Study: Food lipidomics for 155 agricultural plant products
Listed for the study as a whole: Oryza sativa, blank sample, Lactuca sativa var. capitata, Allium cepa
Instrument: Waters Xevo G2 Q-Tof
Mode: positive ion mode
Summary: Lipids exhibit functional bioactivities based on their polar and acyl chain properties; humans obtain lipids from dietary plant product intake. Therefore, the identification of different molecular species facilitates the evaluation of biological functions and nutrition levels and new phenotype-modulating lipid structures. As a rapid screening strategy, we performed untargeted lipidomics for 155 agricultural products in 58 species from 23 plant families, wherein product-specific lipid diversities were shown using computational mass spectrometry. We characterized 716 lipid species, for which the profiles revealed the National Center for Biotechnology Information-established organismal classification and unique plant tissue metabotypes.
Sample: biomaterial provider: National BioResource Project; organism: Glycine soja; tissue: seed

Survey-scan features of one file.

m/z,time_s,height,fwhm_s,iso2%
253.145,3,9.4e2,2,-
170.088,3,9.9e2,1,-
173.123,3,6.4e2,2,-
237.149,3,6.6e2,3,-
229.105,3,6.2e2,3,-
229.142,3,1.2e3,4,-
318.192,3,8.9e2,2,-
182.194,4,5.8e2,2,-
295.192,4,7.0e2,2,-
127.074,4,6.6e2,1,-
288.184,4,7.5e2,3,-
205.084,5,8.4e2,2,-
293.181,5,5.6e2,1,-
309.200,5,6.7e2,1,-
115.079,5,5.6e2,2,-
267.152,5,1.0e3,3,-
302.195,5,9.9e2,1,-
165.094,5,6.0e2,1,-
205.087,6,1.2e3,3,-
171.105,6,9.1e2,2,-
187.098,6,7.4e2,15,-
269.176,6,6.0e2,6,-
267.123,6,5.6e2,4,-
239.126,6,9.2e2,3,-
245.137,6,8.4e2,3,-
134.118,6,5.9e2,4,-
237.106,7,7.0e2,2,-
170.129,7,1.4e3,5,-
201.108,7,9.9e2,3,-
153.094,7,8.7e2,4,-
187.104,7,6.8e2,2,-
285.173,7,6.0e2,2,-
193.145,7,5.9e2,3,-
170.132,7,1.2e3,3,-
258.114,7,7.1e2,1,-
179.105,7,6.0e2,4,-
269.246,7,5.9e2,3,-
229.145,7,1.2e3,5,-
195.127,7,9.9e2,4,-
185.121,7,9.5e2,2,-
262.167,7,9.4e2,6,-
251.188,8,9.6e2,1,-
109.066,8,6.0e2,2,-
185.113,8,8.5e2,2,-
179.113,8,7.6e2,2,-
255.121,8,6.7e2,2,-
271.155,8,6.6e2,4,-
267.154,8,1.1e3,2,-
151.102,8,1.0e3,2,-
241.143,8,9.7e2,3,-
257.137,8,6.5e2,6,-
229.107,8,5.7e2,4,-
197.154,8,1.3e3,2,-
209.117,8,9.9e2,5,-
246.171,8,9.4e2,3,-
155.974,8,6.1e2,3,-
213.148,9,1.4e3,1,-
169.124,9,1.1e3,4,-
127.078,9,5.8e2,8,-
302.197,9,6.6e2,3,-
167.073,9,5.8e2,1,-
167.106,9,1.2e3,9,-
137.096,9,7.9e2,9,-
237.152,9,5.9e2,2,-
318.185,9,5.9e2,2,-
245.144,9,7.3e2,2,-
285.169,9,6.2e2,1,-
244.155,10,1.1e3,7,-
113.061,10,6.9e2,2,-
243.123,10,6.6e2,5,-
272.190,10,6.4e2,3,-
276.148,10,5.9e2,2,-
170.133,10,1.0e3,2,-
209.121,10,1.0e3,6,-
193.132,10,7.5e2,2,-
283.159,10,6.0e2,3,-
253.142,10,1.0e3,7,-
244.150,10,7.8e2,2,-
197.156,10,6.5e2,7,-
151.146,10,5.8e2,1,-
199.097,10,5.6e2,3,-
245.138,11,1.3e3,3,-
195.121,11,7.3e2,2,-
239.162,11,6.1e2,3,-
179.105,11,6.1e2,2,-
115.079,11,5.8e2,2,-
141.090,11,1.1e3,2,-
171.104,11,9.8e2,3,-
195.102,11,6.2e2,1,-
267.120,11,6.6e2,2,-
276.178,11,5.8e2,1,-
205.087,11,1.1e3,5,-
274.164,11,1.0e3,3,-
288.183,11,9.2e2,5,-
273.173,11,6.2e2,2,-
190.960,12,1.2e3,9,-
225.114,12,1.0e3,20,-
139.047,12,9.5e2,3,-
170.124,12,9.4e2,2,-
256.156,12,8.9e2,2,-
